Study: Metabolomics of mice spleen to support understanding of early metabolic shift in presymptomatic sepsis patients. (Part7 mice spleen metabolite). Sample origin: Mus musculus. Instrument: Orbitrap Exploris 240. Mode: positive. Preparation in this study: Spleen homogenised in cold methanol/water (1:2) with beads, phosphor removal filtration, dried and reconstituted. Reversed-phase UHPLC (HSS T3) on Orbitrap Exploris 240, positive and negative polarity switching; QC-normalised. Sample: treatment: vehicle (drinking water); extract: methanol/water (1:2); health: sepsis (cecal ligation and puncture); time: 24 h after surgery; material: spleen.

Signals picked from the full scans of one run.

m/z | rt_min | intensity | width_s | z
315.157 | 8.45 | 1.9e5 | 3 | -
205.159 | 8.45 | 1.4e5 | 4 | -
301.248 | 8.47 | 6.5e5 | 3 | -
289.194 | 8.47 | 2.6e5 | 3 | -
200.173 | 8.47 | 1.3e5 | 45 | -
291.196 | 8.48 | 1.2e6 | 3 | 1
331.188 | 8.48 | 8.8e5 | 3 | 1
165.055 | 8.48 | 4.0e5 | 4 | -
253.143 | 8.48 | 3.5e5 | 4 | -
197.081 | 8.48 | 2.5e5 | 4 | -
307.248 | 8.48 | 2.5e5 | 3 | -
347.162 | 8.48 | 1.6e5 | 3 | -
761.586 | 8.48 | 1.4e5 | 3 | -
235.133 | 8.48 | 1.3e5 | 3 | -
240.232 | 8.50 | 3.0e5 | 3 | -
365.277 | 8.51 | 6.1e5 | 3 | -
186.185 | 8.51 | 2.9e5 | 3 | -
293.174 | 8.51 | 1.5e5 | 6 | -
280.248 | 8.52 | 8.0e5 | 3 | -
263.222 | 8.52 | 5.0e5 | 3 | -
221.117 | 8.53 | 1.3e6 | 4 | 1
238.144 | 8.53 | 6.4e5 | 3 | -
294.206 | 8.53 | 4.1e5 | 4 | -
320.243 | 8.53 | 3.7e5 | 7 | -
315.135 | 8.53 | 3.2e5 | 4 | -
230.211 | 8.54 | 4.1e5 | 4 | -
367.245 | 8.54 | 1.5e5 | 4 | -
313.237 | 8.55 | 1.4e5 | 5 | -
594.396 | 8.55 | 1.4e5 | 3 | -
273.206 | 8.55 | 1.3e5 | 3 | -
559.343 | 8.57 | 1.3e5 | 3 | -
703.508 | 8.58 | 1.4e5 | 19 | -
235.169 | 8.62 | 1.1e6 | 3 | 1
256.300 | 8.62 | 7.7e5 | 5 | 1
241.216 | 8.62 | 1.8e5 | 35 | -
213.185 | 8.63 | 1.4e5 | 40 | -
294.920 | 8.64 | 2.7e5 | 3 | -
503.822 | 8.64 | 1.5e5 | 11 | -
279.195 | 8.64 | 1.4e5 | 5 | -
149.961 | 8.64 | 1.4e5 | 12 | -
247.167 | 8.65 | 1.8e5 | 4 | -
255.123 | 8.66 | 1.8e5 | 3 | -
337.246 | 8.66 | 1.6e5 | 6 | -
267.157 | 8.67 | 8.5e5 | 3 | -
189.112 | 8.67 | 6.8e5 | 4 | -
129.055 | 8.67 | 6.1e5 | 4 | -
101.060 | 8.67 | 3.4e5 | 5 | -
316.321 | 8.67 | 1.7e5 | 5 | -
332.280 | 8.69 | 5.1e5 | 3 | -
297.243 | 8.69 | 5.1e5 | 3 | -
337.235 | 8.69 | 4.9e5 | 3 | -
279.232 | 8.69 | 4.5e5 | 3 | -
315.253 | 8.69 | 3.6e5 | 3 | -
382.295 | 8.70 | 4.3e5 | 4 | -
181.159 | 8.70 | 1.9e5 | 5 | -
163.148 | 8.70 | 1.3e5 | 8 | -
315.264 | 8.72 | 7.8e5 | 6 | 1
485.811 | 8.73 | 7.8e5 | 3 | -
294.920 | 8.73 | 4.6e5 | 6 | -
503.822 | 8.73 | 3.7e5 | 4 | -
221.190 | 8.73 | 1.8e5 | 5 | -
267.925 | 8.73 | 1.7e5 | 55 | -
219.174 | 8.74 | 2.9e5 | 12 | -
186.185 | 8.74 | 2.0e5 | 4 | -
288.253 | 8.75 | 1.7e5 | 5 | -
163.075 | 8.76 | 2.8e5 | 5 | -
212.201 | 8.77 | 5.1e5 | 4 | -
279.204 | 8.77 | 3.7e5 | 3 | -
98.984 | 8.77 | 3.2e5 | 4 | -
177.127 | 8.77 | 2.9e5 | 7 | -
211.109 | 8.77 | 2.8e5 | 3 | -
193.122 | 8.77 | 1.6e5 | 7 | -
155.047 | 8.77 | 1.5e5 | 7 | -
175.112 | 8.77 | 1.3e5 | 3 | -
286.238 | 8.80 | 2.1e5 | 3 | -
269.211 | 8.80 | 2.0e5 | 5 | -
300.202 | 8.80 | 1.3e5 | 55 | -
213.148 | 8.81 | 1.1e6 | 3 | -
444.362 | 8.81 | 8.5e5 | 3 | 1
429.340 | 8.81 | 7.5e5 | 3 | -
451.276 | 8.81 | 7.2e5 | 3 | -
467.239 | 8.81 | 6.7e5 | 3 | -
540.269 | 8.81 | 4.7e5 | 3 | 1
376.293 | 8.81 | 4.6e5 | 3 | -
581.232 | 8.81 | 3.5e5 | 3 | -
474.354 | 8.81 | 3.2e5 | 3 | -
271.238 | 8.81 | 3.0e5 | 4 | -
513.245 | 8.81 | 1.8e5 | 3 | -
613.170 | 8.81 | 1.8e5 | 3 | -
412.335 | 8.81 | 1.7e5 | 3 | -
548.452 | 8.81 | 1.5e5 | 14 | -
316.321 | 8.82 | 5.8e5 | 4 | -
176.972 | 8.82 | 1.3e5 | 55 | -
341.305 | 8.82 | 1.3e5 | 27 | -
349.259 | 8.83 | 6.0e5 | 5 | -
267.172 | 8.83 | 5.6e5 | 3 | -
783.552 | 8.83 | 4.9e5 | 3 | -
257.211 | 8.85 | 1.1e6 | 5 | 1
366.285 | 8.85 | 7.8e5 | 4 | -
387.214 | 8.85 | 7.1e5 | 3 | -
